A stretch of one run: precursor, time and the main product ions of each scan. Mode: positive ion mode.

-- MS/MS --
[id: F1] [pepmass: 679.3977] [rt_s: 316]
mz;Intensity
59.0635;5
86.0984;1
125.0023;1
184.0734;28
185.0769;6
619.1916;1
621.3505;7
677.2274;1
679.3967;100

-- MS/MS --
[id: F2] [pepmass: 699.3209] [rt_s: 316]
mz;Intensity
119.0870;34
184.0717;78
639.1652;11
654.4213;26
654.4367;34
675.5311;17
675.5526;29
682.4075;9
697.5247;100
697.5605;12

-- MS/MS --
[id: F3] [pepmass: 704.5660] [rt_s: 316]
mz;Intensity
124.9998;1
184.0730;24
185.0761;11
186.0773;9
187.0814;1
648.5031;1
686.5580;2
701.5554;1
704.5670;100

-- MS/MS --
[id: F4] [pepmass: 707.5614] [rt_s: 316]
mz;Intensity
184.0717;1
494.4936;2
500.4873;2
518.4980;1
524.5052;11
648.4927;24
707.5664;100

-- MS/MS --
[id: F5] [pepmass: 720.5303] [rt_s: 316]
mz;Intensity
621.3467;100
690.9973;2
720.5290;20

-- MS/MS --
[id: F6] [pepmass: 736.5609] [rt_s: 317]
mz;Intensity
184.0730;19
621.3500;4
678.5065;100
723.5354;3
736.5511;41

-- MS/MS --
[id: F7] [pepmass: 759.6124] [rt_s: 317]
mz;Intensity
184.0733;26
701.5588;100
759.6039;26

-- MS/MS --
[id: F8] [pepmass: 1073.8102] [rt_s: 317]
mz;Intensity
540.4733;5
664.4661;13
723.5396;100
724.5457;3
1073.8140;67

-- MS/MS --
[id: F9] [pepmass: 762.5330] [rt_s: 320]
mz;Intensity
184.0734;25
540.4764;3
664.4677;3
665.4650;3
703.5655;5
704.5229;100
723.5416;9
724.5450;8
731.5246;14
732.5242;6

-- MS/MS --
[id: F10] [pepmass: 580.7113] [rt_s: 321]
mz;Intensity
88.1128;30
165.0909;35
431.3886;100
435.3730;10
527.4808;16
545.4910;28
563.3245;21
563.4333;36
563.4918;11
580.7190;78

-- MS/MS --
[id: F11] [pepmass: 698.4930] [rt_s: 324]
mz;Intensity
119.0843;37
385.2958;14
514.4548;14
515.4634;58
519.3581;19
533.3770;12
638.1528;13
639.4548;96
653.4422;100
695.5659;10

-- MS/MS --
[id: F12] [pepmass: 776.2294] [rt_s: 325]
mz;Intensity
281.0512;37
297.0825;15
341.0180;32
355.0699;73
371.1012;88
429.0885;49
445.1199;52
503.1074;35
741.1944;36
776.2299;100

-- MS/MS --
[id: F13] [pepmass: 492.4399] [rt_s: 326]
mz;Intensity
100.1133;16
102.1279;19
307.1073;14
363.1718;17
409.1999;11
419.2293;14
429.3720;82
447.3448;13
475.3026;25
492.4358;100

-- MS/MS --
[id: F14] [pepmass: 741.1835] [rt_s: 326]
mz;Intensity
281.0504;100
341.0219;26
355.0718;31
429.0890;61
503.0992;69
652.4689;22
711.5285;29
711.5674;29
712.5478;15
741.1754;36

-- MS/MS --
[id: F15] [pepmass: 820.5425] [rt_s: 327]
mz;Intensity
59.0626;2
184.0745;1
489.2408;1
548.3248;1
637.4794;10
689.5684;2
721.6029;1
761.4709;7
762.6019;1
820.5435;100

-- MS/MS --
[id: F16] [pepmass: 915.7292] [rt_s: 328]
mz;Intensity
469.3323;100
469.3590;64
711.5472;33
743.5693;23
811.5079;31
816.4589;22
828.5405;25
857.5666;23
857.6011;18
915.7289;44

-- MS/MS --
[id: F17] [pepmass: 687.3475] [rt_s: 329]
mz;Intensity
100.1153;16
184.0717;100
184.0784;64
528.5050;25
627.3124;27
627.3362;23

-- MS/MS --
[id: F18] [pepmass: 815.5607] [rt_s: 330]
mz;Intensity
184.0721;8
219.1740;22
233.1900;10
599.5010;6
609.2736;4
626.5222;4
756.5436;4
757.5528;22
798.5428;8
815.5684;100

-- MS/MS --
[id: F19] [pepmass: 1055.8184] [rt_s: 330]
mz;Intensity
528.4743;6
650.4050;4
652.4612;10
652.4820;7
695.5617;3
711.5387;100
712.5552;3
723.5231;5
806.5040;6
1055.8217;96

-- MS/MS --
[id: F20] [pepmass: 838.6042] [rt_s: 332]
mz;Intensity
184.0727;12
753.5241;2
780.5510;100
838.5917;48

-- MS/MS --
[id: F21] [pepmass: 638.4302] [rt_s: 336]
mz;Intensity
88.1124;7
223.0492;3
279.1110;4
335.1743;3
453.1207;6
509.1808;22
565.2497;14
621.3078;100
638.4286;40

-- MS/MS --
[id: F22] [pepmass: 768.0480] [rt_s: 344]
mz;Intensity
184.0729;38
595.4719;18
596.4811;7
719.4580;12
720.4645;15
725.5508;10
756.5496;100
757.5563;85
758.5544;5
768.0408;62

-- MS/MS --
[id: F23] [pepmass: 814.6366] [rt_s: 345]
mz;Intensity
184.0726;11
755.4626;2
756.5517;100

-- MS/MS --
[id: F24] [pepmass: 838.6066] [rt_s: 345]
mz;Intensity
184.0731;11
780.5520;100
838.6063;21

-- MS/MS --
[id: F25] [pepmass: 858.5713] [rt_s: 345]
mz;Intensity
184.0731;16
673.4701;6
757.5569;23
758.5525;11
758.5778;10
759.5533;3
759.5752;3
800.5712;13
800.5921;5
858.5823;100

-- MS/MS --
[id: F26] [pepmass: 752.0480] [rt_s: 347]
mz;Intensity
184.0735;100
185.0691;25
542.4969;21
666.5031;19
703.5694;45
704.5833;38
705.5763;59
706.5873;38
725.5418;84
725.5690;67

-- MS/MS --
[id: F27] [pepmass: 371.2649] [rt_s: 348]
mz;Intensity
111.0413;3
118.9204;3
129.0555;3
162.9459;25
184.0703;3
222.0174;6
259.1920;2
264.2650;12
362.2572;37
371.2648;100

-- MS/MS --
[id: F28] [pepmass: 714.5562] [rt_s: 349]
mz;Intensity
184.0716;34
502.5019;3
520.5159;3
542.4888;18
573.4869;45
666.4808;33
685.0226;3
703.5695;100
704.5618;2
704.5962;2

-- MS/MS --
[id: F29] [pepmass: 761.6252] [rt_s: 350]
mz;Intensity
184.0726;25
703.5744;100
761.6170;22

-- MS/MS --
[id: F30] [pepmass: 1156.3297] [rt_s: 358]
mz;Intensity
692.4987;6
725.5563;7
726.5582;4
751.5735;34
752.5757;19
778.5344;15
779.5303;7
804.5466;17
805.5575;10
1156.3301;100

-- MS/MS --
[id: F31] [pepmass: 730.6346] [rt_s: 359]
mz;Intensity
86.0980;2
125.0004;5
184.0730;100
185.0763;41
712.5833;13
728.2592;5

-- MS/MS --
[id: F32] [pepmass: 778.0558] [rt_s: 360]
mz;Intensity
184.0729;45
568.5059;23
595.4680;65
621.4916;15
692.4991;25
719.4545;51
745.4855;20
751.5790;100
756.5427;13
756.5672;12

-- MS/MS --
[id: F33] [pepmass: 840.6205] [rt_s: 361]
mz;Intensity
184.0728;11
782.5679;100
840.6171;24

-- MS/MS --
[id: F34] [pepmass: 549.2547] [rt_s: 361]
mz;Intensity
159.0783;2
193.0415;2
215.1425;5
223.0516;12
271.2021;3
279.1118;16
335.1778;4
343.0798;2
493.2024;2
549.2521;100

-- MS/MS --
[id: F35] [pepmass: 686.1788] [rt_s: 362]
mz;Intensity
207.0316;4
223.0629;11
281.0505;24
297.0825;9
341.0154;5
355.0688;56
371.1010;34
373.0788;5
429.0891;13
686.1781;100

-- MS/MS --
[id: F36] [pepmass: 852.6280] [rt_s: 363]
mz;Intensity
341.0176;37
355.0707;100
356.0707;57
357.0696;78
371.1016;61
373.1009;50
431.0875;37
447.1179;38
794.5655;68
817.2098;74

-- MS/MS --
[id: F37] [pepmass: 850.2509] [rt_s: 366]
mz;Intensity
266.9987;5
281.0505;12
341.0174;13
355.0696;47
371.1008;35
429.0874;18
445.1188;21
503.1057;6
815.2109;18
850.2476;100

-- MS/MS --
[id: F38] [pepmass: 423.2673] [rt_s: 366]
mz;Intensity
86.0965;3
124.9986;4
163.0134;4
295.1888;6
296.2039;4
367.1933;100
368.1970;65
419.2625;8
420.2618;7
423.2626;53

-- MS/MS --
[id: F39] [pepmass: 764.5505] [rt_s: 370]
mz;Intensity
184.0734;4
579.5339;38
623.5017;100

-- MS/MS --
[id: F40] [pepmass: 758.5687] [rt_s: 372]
mz;Intensity
86.0971;1
124.9991;3
184.0715;28
184.8571;3
184.9642;1
185.0631;2
185.1664;2
496.3375;3
756.1461;7
758.5626;100

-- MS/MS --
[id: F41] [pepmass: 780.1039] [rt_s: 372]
mz;Intensity
184.0724;48
185.0759;6
575.5001;2
597.4824;10
721.4746;14
758.5659;65
759.5710;100
760.5716;56

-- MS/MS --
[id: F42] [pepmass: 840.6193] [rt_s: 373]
mz;Intensity
184.0722;12
655.5609;2
782.5643;100

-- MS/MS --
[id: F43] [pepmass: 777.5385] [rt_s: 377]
mz;Intensity
184.0719;2
478.3279;10
490.2881;1
502.3282;12
575.5008;5
637.4234;1
649.4230;4
737.4504;1
758.5645;1
777.5411;100

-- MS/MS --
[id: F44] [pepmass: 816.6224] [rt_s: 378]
mz;Intensity
184.0726;14
758.5684;100
808.5827;2
816.6108;31

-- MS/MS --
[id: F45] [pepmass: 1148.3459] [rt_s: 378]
mz;Intensity
184.0726;7
597.4815;3
721.4748;8
758.5691;77
759.5731;9
780.5488;100
781.5565;7
1148.3334;53

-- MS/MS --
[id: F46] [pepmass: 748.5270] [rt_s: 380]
mz;Intensity
184.0737;8
185.0760;2
359.2580;20
361.2741;4
388.2614;3
390.2763;13
482.2666;2
607.5077;11
730.5123;1
748.5367;100

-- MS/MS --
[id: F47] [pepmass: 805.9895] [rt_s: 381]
mz;Intensity
184.0723;100
185.0776;4
601.5161;3
622.4860;5
623.4985;12
747.4908;21
759.5759;4
784.5810;55
785.5834;66
786.5914;34

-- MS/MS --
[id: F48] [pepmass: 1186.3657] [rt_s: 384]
mz;Intensity
758.5591;20
780.5505;49
781.5551;22
782.5594;23
784.5833;78
804.5403;19
806.5651;100
807.5735;28
808.5897;40
830.5652;45

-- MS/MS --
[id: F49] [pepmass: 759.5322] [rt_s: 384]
mz;Intensity
86.0979;2
124.9998;6
184.0726;100
185.0756;38
497.3426;2
757.1450;8

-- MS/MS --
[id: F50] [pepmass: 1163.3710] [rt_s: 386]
mz;Intensity
184.0723;8
758.5674;51
759.5742;4
782.5544;3
783.5700;2
784.5831;100
785.5878;10
786.5898;3

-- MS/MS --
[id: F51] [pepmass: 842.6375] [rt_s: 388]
mz;Intensity
184.0733;11
784.5849;100
842.6359;23

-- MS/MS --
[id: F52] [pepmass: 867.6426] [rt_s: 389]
mz;Intensity
184.0724;20
766.5725;2
784.5842;98
808.5804;7
809.5876;100
867.6445;32

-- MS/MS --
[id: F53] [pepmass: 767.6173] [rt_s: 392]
mz;Intensity
124.9999;5
184.0725;100
185.0757;36
480.3460;2
481.3472;3
526.3301;5
527.3314;9
625.5170;4
626.5220;43
765.1203;8

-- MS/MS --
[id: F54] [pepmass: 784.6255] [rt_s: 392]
mz;Intensity
86.0975;4
124.9999;9
184.0724;100
184.9613;3
496.3396;5
528.3455;2
601.5184;2
782.0779;15

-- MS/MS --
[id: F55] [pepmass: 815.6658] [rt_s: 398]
mz;Intensity
184.0732;23
185.0751;3
186.0768;2
630.5546;4
632.4972;1
756.5061;8
757.6201;10
797.6807;1
810.6027;4
815.6548;100

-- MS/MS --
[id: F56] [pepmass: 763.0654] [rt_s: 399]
mz;Intensity
124.9997;4
184.0734;100
185.0762;29
186.0775;12

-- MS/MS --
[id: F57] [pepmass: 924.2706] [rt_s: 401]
mz;Intensity
266.9962;3
281.0505;5
341.0168;8
355.0706;25
371.1001;21
429.0890;18
445.1219;13
503.1064;3
889.2310;14
924.2641;100

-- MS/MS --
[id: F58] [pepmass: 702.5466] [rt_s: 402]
mz;Intensity
184.0733;6
337.2748;53
338.2779;92
339.2792;62
364.2608;31
365.2652;45
366.2643;23
461.2891;7
561.5201;100
684.5269;9

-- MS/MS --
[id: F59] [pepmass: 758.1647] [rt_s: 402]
mz;Intensity
184.0733;100
185.0766;3

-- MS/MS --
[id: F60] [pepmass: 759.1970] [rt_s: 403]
mz;Intensity
124.9994;2
184.0732;100
185.0763;12

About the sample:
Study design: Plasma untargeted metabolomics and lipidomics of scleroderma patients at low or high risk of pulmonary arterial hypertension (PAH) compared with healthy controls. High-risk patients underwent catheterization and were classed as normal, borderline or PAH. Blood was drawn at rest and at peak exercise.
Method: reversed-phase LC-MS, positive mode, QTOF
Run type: pooled QC
Dataset: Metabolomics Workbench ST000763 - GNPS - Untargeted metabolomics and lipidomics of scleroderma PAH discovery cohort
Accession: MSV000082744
